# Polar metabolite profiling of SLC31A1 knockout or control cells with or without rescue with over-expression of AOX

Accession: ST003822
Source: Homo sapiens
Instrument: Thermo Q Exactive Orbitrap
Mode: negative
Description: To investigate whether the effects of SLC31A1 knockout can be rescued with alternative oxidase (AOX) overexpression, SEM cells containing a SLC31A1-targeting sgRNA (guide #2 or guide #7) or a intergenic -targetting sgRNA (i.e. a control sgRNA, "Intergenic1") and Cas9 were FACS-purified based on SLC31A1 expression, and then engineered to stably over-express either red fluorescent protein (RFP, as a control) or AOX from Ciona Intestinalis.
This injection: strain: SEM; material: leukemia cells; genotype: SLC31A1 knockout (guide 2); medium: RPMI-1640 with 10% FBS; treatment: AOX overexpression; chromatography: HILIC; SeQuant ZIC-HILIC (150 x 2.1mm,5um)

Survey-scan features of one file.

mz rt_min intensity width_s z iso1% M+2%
98.994 6.67 1.8e5 12 - - -
277.009 6.69 3.1e5 12 - - -
246.023 6.71 5.0e5 23 - - -
812.924 6.72 1.3e6 56 - - -
759.975 6.72 8.3e5 18 - - -
394.750 6.72 7.7e5 4 - - -
814.922 6.72 3.3e5 6 - - -
154.048 6.72 2.8e5 16 - - -
270.042 6.72 1.7e5 14 - - -
394.896 6.74 9.1e5 10 - - -
813.927 6.74 4.7e5 22 - - -
283.264 6.74 2.8e5 65 - - -
378.970 6.74 2.5e5 13 - - -
118.030 6.74 2.0e5 6 - - -
316.040 6.74 2.0e5 15 - - -
396.176 6.74 1.9e5 11 - - -
394.882 6.76 5.9e5 7 - - -
584.977 6.76 3.8e5 21 - - -
257.971 6.77 5.6e5 7 - - -
395.187 6.77 2.9e5 10 - - -
257.869 6.77 2.6e5 6 - - -
372.957 6.77 1.7e5 7 - - -
165.997 6.79 8.6e5 21 - - -
760.969 6.79 8.2e5 13 - - -
286.920 6.79 4.1e5 49 - - -
247.063 6.81 5.2e5 10 - - -
395.066 6.81 3.2e5 10 - - -
363.997 6.82 1.2e6 25 - - -
203.037 6.82 9.0e5 10 - - -
394.761 6.82 7.8e5 6 - - -
363.039 6.82 6.3e5 9 - - -
217.021 6.82 5.3e5 27 - - -
247.027 6.82 3.9e5 4 - - -
201.026 6.82 3.6e5 21 - - -
159.011 6.82 3.3e5 9 - - -
248.974 6.82 2.3e5 7 - - -
126.905 6.82 2.3e5 12 - - -
257.873 6.82 1.9e5 6 - - -
625.952 6.82 1.8e5 7 - - -
291.036 6.82 1.5e5 17 - - -
395.036 6.84 9.6e5 10 - - -
556.982 6.84 2.0e5 4 - - -
319.048 6.84 1.5e6 16 1 9 -
146.046 6.84 1.3e6 21 - - -
121.030 6.84 9.6e5 72 - - -
163.061 6.84 6.8e5 21 - - -
588.991 6.84 5.0e5 7 - - -
136.041 6.84 3.7e5 49 - - -
291.053 6.84 3.3e5 7 - - -
130.040 6.84 2.0e5 4 - - -
204.979 6.84 1.5e5 7 - - -
315.072 6.84 1.5e5 4 - - -
594.979 6.86 6.1e5 7 - - -
129.039 6.87 9.7e5 21 - - -
90.028 6.87 5.2e5 21 - - -
173.029 6.87 3.0e5 21 - - -
137.105 6.87 2.5e5 28 - - -
362.042 6.87 1.4e5 6 - - -
291.008 6.87 1.3e5 21 - - -
313.057 6.87 1.0e5 18 - - -
294.994 6.89 1.3e5 27 - - -
587.996 6.89 1.1e6 9 - - -
335.063 6.89 1.1e6 23 - - -
390.037 6.89 1.0e6 15 - - -
275.021 6.89 7.1e5 12 - - -
555.022 6.89 4.0e5 17 - - -
123.009 6.89 3.2e5 48 - - -
409.044 6.89 3.1e5 4 - - -
377.073 6.89 2.7e5 24 - - -
274.025 6.89 2.6e5 5 - - -
72.993 6.89 2.5e5 51 - - -
124.004 6.89 2.4e5 19 - - -
166.015 6.89 2.4e5 60 - - -
289.038 6.89 2.1e5 8 - - -
289.056 6.89 2.0e5 23 - - -
115.076 6.89 1.9e5 54 - - -
593.959 6.89 1.6e5 18 - - -
100.040 6.89 1.2e5 6 - - -
287.041 6.91 5.7e5 21 - - -
367.990 6.91 4.5e5 20 - - -
318.052 6.91 3.7e5 12 - - -
333.019 6.92 1.6e6 21 - - -
142.015 6.92 9.8e5 25 - - -
276.017 6.92 8.2e5 25 - - -
120.038 6.92 5.4e5 21 - - -
116.035 6.92 4.1e5 40 - - -
322.004 6.92 4.0e5 15 - - -
193.024 6.92 2.8e5 28 - - -
317.052 6.92 2.7e5 23 - - -
245.039 6.92 2.7e5 15 - - -
139.999 6.92 2.5e5 12 - - -
203.020 6.92 2.5e5 16 - - -
280.104 6.92 2.2e5 11 - - -
431.095 6.92 2.1e5 23 - - -
123.015 6.92 2.0e5 21 - - -
417.069 6.92 2.0e5 20 - - -
359.062 6.92 1.8e5 33 - - -
103.040 6.92 1.8e5 6 - - -
126.020 6.92 1.8e5 42 - - -
116.007 6.92 1.7e5 15 - - -
278.013 6.92 1.6e5 19 - - -
251.077 6.92 1.6e5 6 - - -
303.072 6.92 1.5e5 12 - - -
139.051 6.92 1.5e5 9 - - -
226.018 6.92 9.2e4 6 - - -
373.022 6.92 8.1e4 12 - - -
296.477 6.92 7.4e4 6 - - -
192.023 6.94 1.2e6 31 - - -
289.029 6.94 9.8e5 21 - - -
122.086 6.94 9.2e5 15 - - -
71.014 6.94 5.5e5 13 - - -
366.997 6.94 4.0e5 19 - - -
151.051 6.94 3.7e5 24 - - -
203.056 6.94 1.4e5 30 - - -
556.026 6.94 1.2e5 7 - - -
221.067 6.94 1.2e5 4 - - -
125.002 6.94 1.1e5 16 - - -
319.988 6.94 9.0e4 16 - - -
85.030 6.97 9.7e5 52 - - -
116.072 6.97 8.1e5 18 - - -
189.041 6.97 4.3e5 24 - - -
165.067 6.97 4.3e5 24 - - -
76.012 6.97 3.3e5 21 - - -
169.014 6.97 3.3e5 39 - - -
152.996 6.97 3.3e5 16 - - -
235.046 6.97 2.5e5 20 - - -
200.057 6.97 2.4e5 24 - - -
237.062 6.97 1.9e5 23 - - -
124.040 6.97 1.4e5 19 - - -
301.056 6.97 1.4e5 13 - - -
183.078 6.97 1.2e5 10 - - -
493.064 6.97 1.2e5 15 - - -
220.083 6.97 1.0e5 10 - - -
537.009 6.97 9.5e4 6 - - -
413.085 6.97 7.8e4 10 - - -
256.046 6.97 7.6e4 12 - - -
334.023 6.99 3.1e5 16 - - -
273.073 6.99 2.7e5 31 - - -
557.021 6.99 1.1e5 15 - - -
608.976 6.99 9.2e4 10 - - -
386.973 6.99 8.7e4 12 - - -
380.986 6.99 1.0e6 48 - - -
333.047 6.99 7.6e5 21 1 14 -
207.051 6.99 6.0e5 22 - - -
174.013 6.99 4.8e5 25 - - -
193.036 6.99 3.4e5 46 - - -
200.998 6.99 2.3e5 61 - - -
307.067 6.99 2.1e5 20 - - -
304.067 6.99 2.0e5 19 - - -
205.036 6.99 1.7e5 16 - - -
109.041 6.99 1.6e5 27 - - -
139.005 6.99 1.5e5 7 - - -
353.036 6.99 1.5e5 15 - - -
122.007 6.99 1.1e5 7 - - -
302.052 6.99 1.1e5 13 - - -
241.218 6.99 9.1e4 4 - - -
212.003 6.99 8.6e4 6 - - -
321.001 7.02 1.0e6 21 - - -
265.057 7.02 1.0e6 25 - - -
113.024 7.02 5.7e5 15 - - -
305.052 7.02 5.4e5 55 - - -
275.997 7.02 4.3e5 16 - - -
167.005 7.02 2.7e5 25 - - -
349.078 7.02 1.8e5 37 - - -
364.972 7.02 1.8e5 7 - - -
176.028 7.02 1.7e5 21 - - -
298.003 7.02 1.0e5 7 - - -
292.011 7.02 9.9e4 12 - - -
390.077 7.02 8.0e4 3 - - -
357.046 7.02 7.4e4 12 - - -
365.031 7.03 2.0e5 10 - - -
361.022 7.03 1.8e5 14 - - -
336.066 7.03 1.8e5 19 - - -
389.091 7.03 1.2e5 10 - - -
322.997 7.03 1.0e5 12 - - -
477.070 7.03 8.5e4 9 - - -
431.065 7.03 8.1e4 13 - - -
161.009 7.04 9.4e5 27 - - -
231.051 7.04 6.6e5 42 - - -
217.036 7.04 6.4e5 39 - - -
150.002 7.04 3.5e5 27 - - -
125.024 7.04 2.8e5 58 - - -
143.108 7.04 2.7e5 70 - - -
315.036 7.04 2.1e5 20 - - -
115.040 7.04 1.9e5 58 - - -
183.988 7.04 1.8e5 34 - - -
144.030 7.04 1.7e5 58 - - -
231.014 7.04 1.7e5 15 - - -
111.020 7.04 1.6e5 13 - - -
290.032 7.04 1.5e5 14 - - -
433.063 7.04 1.3e5 6 - - -
465.070 7.04 1.1e5 6 - - -
375.057 7.04 1.0e5 20 - - -
377.054 7.04 1.0e5 7 - - -
625.064 7.04 9.0e4 9 - - -
142.051 7.04 8.6e4 7 - - -
382.982 7.06 1.0e5 15 - - -
130.023 7.07 6.8e5 33 - - -
275.041 7.07 6.6e5 33 - - -
215.020 7.07 4.7e5 39 - - -
157.124 7.07 3.4e5 72 - - -
365.036 7.07 3.2e5 45 - - -
397.042 7.07 2.9e5 16 - - -
182.995 7.07 2.8e5 37 - - -
199.025 7.07 2.6e5 24 - - -
143.035 7.07 2.5e5 37 - - -
234.034 7.07 2.0e5 34 1 8 -
197.031 7.07 2.0e5 15 - - -
146.025 7.07 1.7e5 54 - - -
118.030 7.07 1.4e5 61 - - -
225.041 7.07 1.3e5 31 - - -
503.050 7.07 1.2e5 15 - - -
219.015 7.07 1.2e5 19 - - -
378.989 7.07 1.1e5 13 - - -
100.012 7.07 1.1e5 22 - - -
198.986 7.07 1.1e5 49 - - -
495.062 7.07 1.0e5 21 - - -
125.995 7.07 1.0e5 6 - - -
393.036 7.07 8.8e4 4 - - -
241.021 7.08 4.2e5 15 - - -
394.912 7.08 9.7e4 12 - - -
307.989 7.09 1.6e6 3 - - -
308.981 7.09 1.0e6 3 - - -
230.010 7.09 9.2e5 16 - - -
120.070 7.09 7.3e5 15 - - -
275.980 7.09 6.1e5 3 - - -
303.975 7.09 5.1e5 3 - - -
273.976 7.09 5.1e5 3 - - -
261.980 7.09 3.2e5 3 - - -
73.029 7.09 1.6e5 54 - - -
343.067 7.09 1.3e5 30 1 21 -
143.072 7.09 1.2e5 48 - - -
112.999 7.09 1.2e5 33 - - -
103.040 7.09 1.1e5 15 - - -
385.089 7.09 1.0e5 21 - - -
276.073 7.09 9.0e4 42 - - -
246.062 7.09 8.8e4 10 - - -
233.067 7.09 7.7e4 4 - - -
245.078 7.09 7.1e4 27 - - -
233.047 7.11 3.8e5 27 - - -
113.024 7.11 6.0e5 16 - - -
242.028 7.11 3.4e5 30 1 23 -
115.059 7.11 2.9e5 15 - - -
153.031 7.11 1.1e5 30 - - -
266.060 7.11 9.1e4 24 - - -
173.046 7.11 7.6e4 10 - - -
475.070 7.13 1.1e5 14 - - -
243.051 7.14 9.0e5 36 - - -
453.089 7.14 7.7e5 22 1 17 -
351.012 7.14 7.7e5 64 - - -
189.021 7.14 5.5e5 15 - - -
172.033 7.14 5.3e5 27 - - -
460.078 7.14 5.3e5 21 - - -
304.037 7.14 5.3e5 16 - - -
151.061 7.14 5.0e5 15 - - -
469.084 7.14 2.4e5 22 - - -
271.046 7.14 2.3e5 17 - - -
214.036 7.14 2.3e5 22 - - -
137.025 7.14 2.2e5 60 - - -
381.990 7.14 1.8e5 28 - - -
127.040 7.14 1.5e5 42 - - -
228.997 7.14 1.3e5 18 - - -
201.088 7.14 1.3e5 30 - - -
242.176 7.14 1.2e5 33 - - -
485.078 7.14 1.2e5 12 - - -
202.044 7.14 1.1e5 7 - - -
131.024 7.14 1.1e5 21 - - -
563.108 7.14 1.1e5 26 - - -
433.062 7.14 1.1e5 12 - - -
232.052 7.14 1.1e5 13 - - -
286.061 7.14 1.1e5 21 - - -
405.028 7.14 1.1e5 18 - - -
573.092 7.14 1.0e5 30 - - -
153.946 7.14 9.5e4 10 - - -
423.080 7.14 9.0e4 12 - - -
405.048 7.14 7.5e4 4 - - -
395.020 7.16 9.6e4 19 - - -
287.058 7.16 3.8e5 27 - - -
183.030 7.16 2.9e5 49 - - -
159.030 7.16 2.5e5 63 - - -
104.991 7.16 1.2e5 12 - - -
535.111 7.16 9.3e4 12 - - -
122.007 7.16 9.3e4 30 - - -
112.012 7.16 9.3e4 18 - - -
264.071 7.16 7.8e4 15 - - -
545.114 7.18 7.4e4 16 - - -
487.094 7.19 3.4e5 21 - - -
261.076 7.19 2.3e5 12 - - -
187.098 7.19 2.0e5 24 - - -
216.015 7.19 1.9e5 40 - - -
237.125 7.19 1.7e5 13 - - -
164.028 7.19 1.2e5 16 - - -
152.035 7.19 1.1e5 38 - - -
471.100 7.19 1.1e5 27 - - -
337.042 7.19 1.1e5 37 - - -
261.085 7.21 7.5e4 31 - - -
297.047 7.21 2.9e5 19 1 5 -
352.016 7.21 1.4e5 50 - - -
244.055 7.21 1.1e5 21 - - -
109.029 7.21 1.0e5 28 - - -
200.986 7.21 7.5e4 10 - - -
260.054 7.23 1.3e5 24 - - -
303.036 7.24 1.6e6 46 - - -
531.117 7.24 6.9e5 21 - - -
141.019 7.24 6.8e5 52 - - -
153.019 7.24 6.6e5 30 - - -
107.024 7.24 2.4e5 21 - - -
221.031 7.24 2.2e5 31 - - -
393.068 7.24 1.5e5 38 - - -
213.041 7.24 1.4e5 37 - - -
181.070 7.24 1.2e5 13 - - -
181.014 7.24 1.0e5 13 - - -
280.983 7.24 7.5e4 12 - - -
291.072 7.26 1.2e5 32 - - -
375.075 7.26 1.3e6 19 1 15 -
180.067 7.26 1.1e6 15 - - -
218.036 7.26 9.9e5 18 - - -
187.025 7.26 5.4e5 45 - - -
374.079 7.26 4.1e5 18 - - -
220.035 7.26 2.9e5 12 - - -
425.058 7.26 1.9e5 19 - - -
301.069 7.26 1.9e5 22 1 7 -
306.036 7.26 1.8e5 20 - - -
530.120 7.26 1.8e5 25 - - -
532.120 7.26 1.6e5 22 1 37 -
458.903 7.26 1.5e5 13 - - -
253.002 7.26 1.2e5 4 - - -
197.996 7.26 1.2e5 9 - - -
131.017 7.26 8.8e4 6 - - -
488.097 7.26 7.6e4 19 1 34 -
345.083 7.28 3.5e5 34 - - -
190.094 7.29 1.5e6 15 - - -
259.977 7.29 5.7e5 6 - - -
394.939 7.29 1.8e5 9 - - -
199.171 7.29 1.5e5 51 - - -
256.237 7.29 1.2e5 54 - - -
303.975 7.29 1.2e5 4 - - -
170.046 7.29 1.1e5 43 - - -
367.990 7.29 9.9e4 6 - - -
230.989 7.29 8.4e4 4 - - -
182.046 7.29 8.2e4 18 - - -
156.996 7.29 8.1e4 18 - - -
206.031 7.31 1.4e6 30 - - -
476.086 7.31 3.1e5 24 - - -
401.057 7.31 2.8e5 26 1 17 -
406.044 7.31 2.2e5 27 - - -
154.003 7.31 1.6e5 7 - - -
279.036 7.31 1.3e5 15 - - -
449.057 7.31 1.2e5 8 - - -
105.048 7.31 1.1e5 15 - - -
129.092 7.31 1.0e5 30 - - -
330.047 7.31 9.4e4 30 - - -
468.100 7.31 7.7e4 24 - - -
139.040 7.31 7.6e4 6 - - -
503.086 7.31 7.1e4 20 - - -
398.058 7.33 1.2e5 26 - - -
157.014 7.34 1.5e5 22 - - -
201.982 7.34 1.3e5 48 - - -
151.994 7.34 1.2e5 15 - - -
784.155 7.34 1.1e5 9 - - -
139.051 7.34 1.1e5 22 - - -
84.009 7.34 9.7e4 7 - - -
167.035 7.34 9.2e4 15 - - -
382.984 7.34 8.4e4 31 - - -
112.040 7.34 7.5e4 24 - - -
168.030 7.34 7.3e4 6 - - -
394.912 7.36 7.3e4 6 - - -
257.031 7.36 1.5e6 21 1 12 -
149.046 7.36 7.2e5 25 - - -
475.091 7.36 1.1e5 18 - - -
164.989 7.39 5.7e5 40 - - -
320.044 7.39 2.2e5 21 - - -
575.108 7.39 1.8e5 18 1 24 -
153.990 7.39 1.5e5 6 - - -
96.977 7.39 1.4e5 32 - - -
593.119 7.39 1.3e5 21 - - -
139.005 7.39 1.1e5 15 - - -
275.002 7.39 9.4e4 26 - - -
233.067 7.39 9.2e4 21 - - -
154.996 7.39 9.1e4 9 - - -
251.041 7.39 8.8e4 23 - - -
225.004 7.39 8.3e4 13 - - -
94.030 7.39 7.8e4 6 - - -
87.009 7.41 9.8e5 61 - - -
130.051 7.41 1.6e5 46 - - -
168.013 7.41 1.0e5 35 - - -
185.082 7.41 9.5e4 15 - - -
279.073 7.41 9.2e4 39 - - -
162.041 7.44 8.1e5 45 - - -
474.087 7.44 1.5e5 22 - - -
121.041 7.44 1.3e5 39 - - -
174.041 7.44 9.0e4 21 - - -
460.091 7.44 7.9e4 9 - - -
259.046 7.46 7.5e5 45 - - -
479.085 7.46 3.1e5 28 - - -
229.036 7.46 3.1e5 21 - - -
135.056 7.46 2.3e5 63 - - -
219.176 7.46 2.1e5 48 - - -
366.997 7.46 1.9e5 24 - - -
325.998 7.46 1.9e5 18 - - -
